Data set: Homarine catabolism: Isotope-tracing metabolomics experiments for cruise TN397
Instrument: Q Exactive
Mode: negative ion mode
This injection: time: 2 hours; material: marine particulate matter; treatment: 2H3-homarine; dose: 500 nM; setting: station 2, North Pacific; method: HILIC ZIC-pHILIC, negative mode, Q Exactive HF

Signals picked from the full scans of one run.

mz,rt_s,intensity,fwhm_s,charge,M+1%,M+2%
76.987,633,9.6e4,11,-,-,-
146.866,633,9.4e4,42,-,-,-
80.024,633,8.8e4,14,-,-,-
489.491,633,8.8e4,20,-,-,-
104.024,633,8.0e4,7,-,-,-
695.334,633,6.5e4,19,-,-,-
513.996,633,5.1e4,16,-,-,-
626.992,633,5.1e4,9,-,-,-
497.660,633,5.0e4,16,-,-,-
94.004,633,3.9e4,16,-,-,-
354.986,634,1.8e5,36,-,-,-
305.977,634,1.0e5,35,-,-,-
110.916,634,7.8e4,28,-,-,-
695.999,634,6.2e4,37,-,-,-
625.993,634,5.8e4,23,-,-,-
465.985,634,5.2e4,30,-,-,-
215.009,634,4.6e4,42,-,-,-
160.061,634,2.5e5,10,-,-,-
838.006,634,1.0e5,19,-,-,-
381.488,634,7.6e4,11,-,-,-
142.050,634,4.9e4,10,-,-,-
94.924,635,3.3e5,7,-,-,-
125.945,635,3.1e5,37,-,-,-
145.069,635,1.3e5,10,-,-,-
119.089,635,7.8e4,8,-,-,-
154.027,635,4.1e4,13,-,-,-
99.019,636,8.6e4,6,-,-,-
246.982,637,1.9e5,35,-,-,-
277.093,637,1.8e5,13,1,13,-
460.993,637,1.8e5,30,-,-,-
515.993,637,1.0e5,22,-,-,-
488.493,637,6.9e4,31,-,-,-
552.659,637,5.0e4,10,-,-,-
553.325,637,4.1e4,9,-,-,-
197.973,638,5.5e5,46,-,-,-
301.983,638,3.6e5,35,-,-,-
123.948,638,3.0e5,22,-,-,-
356.983,638,2.4e5,31,-,-,-
345.130,638,1.6e5,11,1,21,-
91.966,638,1.3e5,38,-,-,-
517.990,638,1.1e5,22,1,53,-
127.942,638,1.1e5,33,-,-,-
357.982,638,1.0e5,31,-,-,-
436.488,638,9.7e4,24,-,-,-
461.991,638,9.3e4,21,-,-,-
408.987,638,9.1e4,13,-,-,-
383.485,638,8.8e4,29,-,-,-
622.998,638,8.2e4,19,-,-,-
410.985,638,8.1e4,18,-,-,-
836.008,638,7.8e4,7,-,-,-
621.999,638,7.7e4,17,-,-,-
595.498,638,7.4e4,16,-,-,-
598.493,638,6.7e4,20,-,-,-
492.487,638,5.5e4,21,-,-,-
199.970,639,1.2e5,36,-,-,-
203.056,639,1.0e5,12,-,-,-
331.480,639,1.0e5,24,-,-,-
837.341,639,9.9e4,4,-,-,-
543.493,639,6.9e4,14,-,-,-
384.483,639,6.9e4,19,-,-,-
569.995,639,6.6e4,13,-,-,-
544.492,639,5.4e4,7,-,-,-
838.672,639,5.0e4,10,-,-,-
303.980,640,2.8e5,39,-,-,-
462.990,640,2.6e5,32,1,43,76
108.919,640,2.1e5,34,-,-,-
250.976,640,2.0e5,37,-,-,-
330.481,640,1.8e5,33,-,-,-
355.984,640,1.5e5,36,-,-,-
490.490,640,9.9e4,21,-,-,-
437.486,640,9.6e4,15,-,-,-
382.486,640,8.4e4,23,-,-,-
327.486,640,8.4e4,21,-,-,-
487.494,640,7.6e4,11,-,-,-
694.003,640,5.8e4,19,-,-,-
541.497,640,5.7e4,6,-,-,-
693.336,640,5.6e4,15,-,-,-
332.479,640,5.5e4,30,-,-,-
836.674,640,4.8e4,21,3,77,-
514.994,640,4.6e4,30,-,-,-
498.325,640,4.5e4,13,-,-,-
144.969,641,4.0e5,27,-,-,-
106.922,641,2.1e5,41,-,-,-
329.483,641,2.1e5,27,-,-,-
328.484,641,1.6e5,32,-,-,-
411.983,641,1.2e5,26,1,17,33
596.496,641,8.1e4,19,-,-,-
435.489,641,8.0e4,19,-,-,-
381.487,641,7.9e4,5,-,-,-
466.984,641,7.4e4,30,-,-,-
597.495,641,7.2e4,23,-,-,-
434.490,641,5.6e4,5,-,-,-
130.086,641,5.5e4,12,-,-,-
730.669,641,4.6e4,6,-,-,-
405.992,641,4.5e4,17,-,-,-
730.003,641,4.3e4,6,-,-,-
621.001,641,3.8e4,23,-,-,-
409.986,642,1.9e5,28,-,-,-
407.989,642,1.5e5,22,-,-,-
623.996,642,9.3e4,19,-,-,-
570.993,642,6.8e4,15,-,-,-
146.966,642,6.8e4,26,-,-,-
352.989,642,5.6e4,10,-,-,-
438.485,642,5.1e4,9,-,-,-
840.003,642,4.8e4,6,-,-,-
275.481,642,4.0e4,19,-,-,-
299.986,643,1.5e5,32,-,-,-
144.869,643,1.0e5,40,-,-,-
93.020,643,8.6e4,11,-,-,-
250.049,643,8.2e4,33,-,-,-
252.973,643,7.4e4,35,-,-,-
353.987,643,7.0e4,23,-,-,-
624.995,643,6.8e4,21,-,-,-
542.494,643,6.6e4,8,-,-,-
696.664,643,5.5e4,6,-,-,-
839.006,643,5.0e4,6,-,-,-
599.492,643,4.7e4,30,-,-,-
678.998,643,3.8e4,15,-,-,-
184.007,644,2.2e5,136,-,-,-
519.987,644,4.3e4,25,-,-,-
172.007,644,3.8e4,22,-,-,-
305.088,645,8.6e4,17,-,-,-
112.998,646,1.9e5,70,-,-,-
99.019,647,7.7e4,11,-,-,-
118.050,648,3.2e5,12,-,-,-
128.900,648,7.1e4,11,-,-,-
112.014,648,6.7e4,25,-,-,-
128.009,648,5.2e4,21,-,-,-
110.925,648,4.9e5,30,1,16,74
126.903,648,8.8e4,12,-,-,-
114.919,648,8.7e4,31,-,-,-
94.004,648,4.1e4,6,-,-,-
191.019,649,6.4e4,10,-,-,-
112.984,649,3.8e4,28,-,-,-
94.924,650,3.6e5,13,-,-,-
232.924,650,8.5e4,10,-,-,-
125.005,650,4.0e4,7,-,-,-
134.883,651,1.6e5,11,-,-,-
109.040,652,4.8e5,9,-,-,-
155.910,652,4.4e5,5,-,-,-
157.907,652,3.8e5,4,-,-,-
76.987,652,3.2e5,4,-,-,-
92.959,652,2.9e5,8,1,12,42
217.930,652,2.8e5,4,-,-,-
219.927,652,2.3e5,4,-,-,-
79.956,652,1.5e5,12,-,-,-
132.953,652,1.3e5,7,-,-,-
330.061,652,1.2e5,14,-,-,-
286.912,652,1.1e5,21,-,-,-
136.891,652,1.0e5,10,-,-,-
159.905,652,9.5e4,4,-,-,-
181.965,652,8.9e4,7,-,-,-
330.919,652,8.4e4,5,-,-,-
146.035,652,7.4e4,17,-,-,-
288.909,652,7.2e4,22,-,-,-
100.970,652,6.6e4,13,-,-,-
179.056,652,5.4e4,21,-,-,-
185.083,652,5.3e4,7,-,-,-
210.931,653,5.0e5,14,-,-,-
245.043,653,4.3e5,10,1,17,37
134.894,653,3.6e5,10,-,-,-
209.934,653,1.4e5,7,-,-,-
140.046,653,6.7e4,17,-,-,-
183.052,653,6.5e4,12,-,-,-
125.006,653,5.9e4,5,-,-,-
115.014,653,4.2e4,18,-,-,-
253.093,654,1.4e5,17,-,-,-
132.867,654,6.7e4,7,-,-,-
102.055,654,6.2e4,7,-,-,-
164.046,654,5.4e4,16,-,-,-
211.931,654,4.8e4,8,-,-,-
88.039,654,4.5e4,6,-,-,-
142.040,654,3.9e4,11,-,-,-
61.017,655,5.7e5,14,-,-,-
98.024,655,1.6e5,12,-,-,-
108.936,655,5.9e4,27,-,-,-
480.909,655,5.6e4,11,-,-,-
135.894,655,4.7e4,11,-,-,-
181.071,656,2.2e5,9,-,-,-
215.074,656,1.1e5,40,-,-,-
228.070,656,5.1e4,41,-,-,-
204.051,656,5.0e4,6,-,-,-
167.836,657,7.9e4,10,-,-,-
169.833,657,6.7e4,7,-,-,-
259.936,657,6.0e4,15,-,-,-
74.961,657,5.0e4,6,-,-,-
191.093,657,3.9e4,7,-,-,-
120.056,658,4.1e5,6,-,-,-
122.035,658,3.2e5,12,-,-,-
121.040,658,1.7e5,5,-,-,-
89.013,658,1.3e5,4,-,-,-
119.024,658,9.0e4,9,-,-,-
76.003,658,9.0e4,18,-,-,-
139.050,658,7.9e4,21,-,-,-
162.078,658,7.7e4,6,-,-,-
123.019,658,7.5e4,30,-,-,-
61.027,658,6.7e4,16,-,-,-
112.039,658,6.6e4,13,-,-,-
184.062,658,6.6e4,18,-,-,-
200.094,658,6.5e4,11,-,-,-
146.054,658,6.3e4,10,-,-,-
138.030,658,6.2e4,37,-,-,-
160.062,658,6.1e4,13,-,-,-
164.082,658,5.6e4,11,-,-,-
216.089,658,5.5e4,15,-,-,-
158.046,658,5.3e4,18,-,-,-
183.067,658,5.1e4,16,-,-,-
68.024,658,4.9e4,12,-,-,-
165.078,658,4.4e4,17,-,-,-
201.078,658,4.1e4,10,-,-,-
114.018,659,1.0e5,11,-,-,-
61.002,659,9.0e4,23,-,-,-
61.005,659,6.4e4,10,-,-,-
166.054,660,5.5e5,63,1,10,-
61.010,660,3.9e4,9,-,-,-
214.081,660,8.7e4,43,-,-,-
152.970,661,5.2e4,6,-,-,-
154.061,662,1.9e5,14,-,-,-
135.970,662,4.8e4,19,-,-,-
148.961,663,4.9e4,22,-,-,-
321.050,664,1.5e5,13,-,-,-
92.959,664,1.4e5,37,-,-,-
95.975,665,2.6e5,14,-,-,-
145.013,665,7.4e4,12,-,-,-
134.981,665,5.5e4,16,-,-,-
61.017,666,3.4e5,7,-,-,-
132.983,666,1.6e5,17,-,-,-
133.984,666,5.7e4,10,-,-,-
93.045,666,5.2e4,11,-,-,-
154.947,667,2.7e5,16,-,-,-
140.965,667,6.8e4,21,-,-,-
82.960,667,4.6e4,8,-,-,-
99.008,667,4.5e4,19,-,-,-
165.040,668,1.4e5,13,-,-,-
215.032,669,9.4e4,39,-,-,-
61.027,669,7.8e4,6,-,-,-
150.030,669,5.5e4,30,-,-,-
215.009,669,5.4e4,7,-,-,-
107.037,669,5.0e4,7,-,-,-
183.067,669,4.7e4,5,-,-,-
115.029,669,3.9e4,21,-,-,-
78.966,669,3.8e4,17,-,-,-
72.992,670,1.2e5,15,-,-,-
95.979,671,4.8e5,30,-,-,-
235.953,671,6.0e4,17,-,-,-
280.104,672,2.4e5,8,-,-,-
312.130,673,2.8e5,10,1,18,-
85.028,673,2.4e5,14,-,-,-
61.036,673,9.3e4,9,-,-,-
147.029,673,4.8e4,17,-,-,-
236.114,673,4.4e4,7,-,-,-
237.061,673,8.0e4,18,-,-,-
286.106,673,7.7e4,9,-,-,-
193.014,674,4.9e4,6,-,-,-
146.054,674,4.9e4,8,-,-,-
171.138,674,4.2e4,27,-,-,-
184.062,674,4.1e4,8,-,-,-
535.152,675,1.6e5,8,-,-,-
191.056,675,1.2e5,12,-,-,-
441.038,675,1.1e5,10,-,-,-
178.036,675,1.0e5,12,-,-,-
61.027,675,7.9e4,18,-,-,-
307.053,675,5.0e4,6,-,-,-
68.024,675,4.5e4,9,-,-,-
61.006,676,5.4e4,7,-,-,-
203.093,676,4.4e4,10,-,-,-
84.027,676,4.2e4,16,-,-,-
331.115,677,3.9e5,10,1,15,-
289.042,677,1.1e5,11,-,-,-
289.054,677,7.1e4,11,-,-,-
138.019,678,9.6e4,58,-,-,-
129.055,678,6.4e4,57,-,-,-
174.078,678,5.9e4,29,-,-,-
77.968,678,5.2e4,22,-,-,-
195.051,679,4.2e5,11,-,-,-
287.125,679,1.0e5,8,-,-,-
203.056,679,4.1e4,7,-,-,-
185.041,680,6.0e4,8,-,-,-
151.062,680,3.9e4,6,-,-,-
88.039,681,5.6e5,9,-,-,-
99.019,681,2.0e5,32,-,-,-
129.030,681,6.3e4,28,-,-,-
107.037,681,6.0e4,13,-,-,-
241.012,681,5.3e4,6,-,-,-
95.060,681,4.2e4,30,-,-,-
173.045,682,2.3e5,11,-,-,-
127.050,682,1.6e5,10,-,-,-
113.035,682,1.4e5,18,-,-,-
131.045,683,4.8e5,9,-,-,-
96.959,683,6.6e4,8,-,-,-
61.037,683,5.3e4,9,-,-,-
196.062,684,3.9e4,10,-,-,-
115.075,685,3.6e5,44,-,-,-
115.039,685,2.2e5,18,-,-,-
146.035,685,6.8e4,16,-,-,-
163.043,685,4.1e4,6,-,-,-
118.050,686,8.0e4,8,-,-,-
80.011,686,4.9e4,12,-,-,-
134.981,686,4.9e4,17,-,-,-
138.032,686,1.8e5,8,-,-,-
219.051,686,1.8e5,9,-,-,-
133.984,688,5.2e4,13,-,-,-
184.062,689,5.5e4,9,-,-,-
174.067,689,4.9e4,34,-,-,-
203.093,689,3.8e4,8,-,-,-
243.099,690,2.2e5,12,-,-,-
112.014,691,4.9e4,13,-,-,-
122.071,691,3.9e4,18,-,-,-
71.013,692,3.4e5,12,-,-,-
148.961,692,6.2e4,13,-,-,-
191.093,692,4.6e4,23,-,-,-
99.044,692,4.3e4,25,-,-,-
212.938,692,4.3e4,5,-,-,-
318.096,693,5.3e5,12,1,10,-
171.006,693,5.3e5,12,-,-,-
204.089,693,3.9e4,7,-,-,-
292.072,694,9.8e4,14,-,-,-
78.958,695,9.7e4,8,-,-,-
256.095,696,1.2e5,12,-,-,-
144.014,696,6.5e4,5,-,-,-
82.960,696,5.4e4,8,-,-,-
90.009,697,2.7e5,14,-,-,-
278.001,697,1.5e5,6,-,-,-
197.022,697,1.4e5,11,-,-,-
116.006,697,7.7e4,10,-,-,-
235.953,697,7.6e4,30,-,-,-
242.080,697,7.5e4,9,-,-,-
183.067,697,7.2e4,7,-,-,-
132.019,697,5.3e4,13,-,-,-
132.029,697,5.1e4,14,-,-,-
226.048,697,4.5e4,9,-,-,-
179.057,697,4.4e4,11,-,-,-
159.030,697,4.2e4,13,-,-,-
173.957,699,3.1e5,12,1,19,-
288.909,699,9.1e4,9,-,-,-
155.946,699,8.2e4,10,-,-,-
152.970,699,7.8e4,31,-,-,-
286.912,699,1.8e5,10,-,-,-
310.902,699,1.4e5,8,-,-,-
292.892,699,6.5e4,6,-,-,-
97.003,699,4.2e4,19,-,-,-
188.056,700,3.4e5,15,-,-,-
232.925,700,3.0e5,9,-,-,-
174.954,700,1.9e5,11,-,-,-
61.005,700,8.4e4,14,-,-,-
205.159,700,6.8e4,34,-,-,-
211.931,700,6.3e4,6,-,-,-
96.984,701,2.2e5,25,-,-,-
134.960,701,2.1e5,27,-,-,-
209.934,701,1.5e5,9,-,-,-
78.966,701,9.4e4,14,-,-,-
156.943,701,5.1e4,10,-,-,-
210.931,702,4.6e5,11,-,-,-
130.956,702,1.2e5,12,-,-,-
164.071,702,7.3e4,13,-,-,-
94.040,702,6.6e4,14,-,-,-
112.039,702,6.2e4,39,-,-,-
135.944,703,4.2e5,84,-,-,-
346.056,703,3.2e5,23,1,14,-
80.916,703,1.7e5,115,-,-,-
147.029,703,1.6e5,16,-,-,-
96.959,703,1.6e5,15,-,-,-
134.894,703,1.3e5,22,-,-,-
158.072,703,7.0e4,14,-,-,-
61.010,703,5.8e4,21,-,-,-
132.953,703,4.7e4,8,-,-,-
80.024,703,4.6e4,5,-,-,-
93.033,704,3.1e5,111,-,-,-
61.027,704,1.0e5,24,-,-,-
158.046,704,7.2e4,15,-,-,-
112.014,704,6.6e4,26,-,-,-
93.000,704,5.9e4,20,-,-,-
191.093,704,5.7e4,6,-,-,-
94.963,704,4.4e4,16,-,-,-
115.075,705,4.4e5,116,-,-,-
91.021,705,3.6e5,112,-,-,-
137.940,705,2.0e5,35,-,-,-
87.008,705,1.7e5,171,-,-,-
116.927,706,2.0e5,35,-,-,-
194.905,706,1.8e5,17,-,-,-
100.003,706,8.3e4,19,-,-,-
170.996,706,7.2e4,22,-,-,-
397.988,706,6.5e4,15,-,-,-
157.011,706,6.1e4,39,-,-,-
131.035,707,5.7e5,11,-,-,-
148.051,707,5.6e5,7,-,-,-
122.035,707,5.5e5,15,-,-,-
66.008,707,4.8e5,6,-,-,-
123.055,707,4.6e5,104,-,-,-
86.024,707,4.5e5,74,-,-,-
95.024,707,4.2e5,34,-,-,-
320.011,707,4.1e5,16,1,16,-
121.040,707,2.1e5,14,-,-,-
144.056,707,2.1e5,7,-,-,-
149.046,707,2.0e5,14,-,-,-
189.078,707,1.9e5,6,-,-,-
202.073,707,1.8e5,4,-,-,-
108.056,707,1.6e5,45,-,-,-
104.024,707,1.2e5,6,-,-,-
107.037,707,1.1e5,24,-,-,-
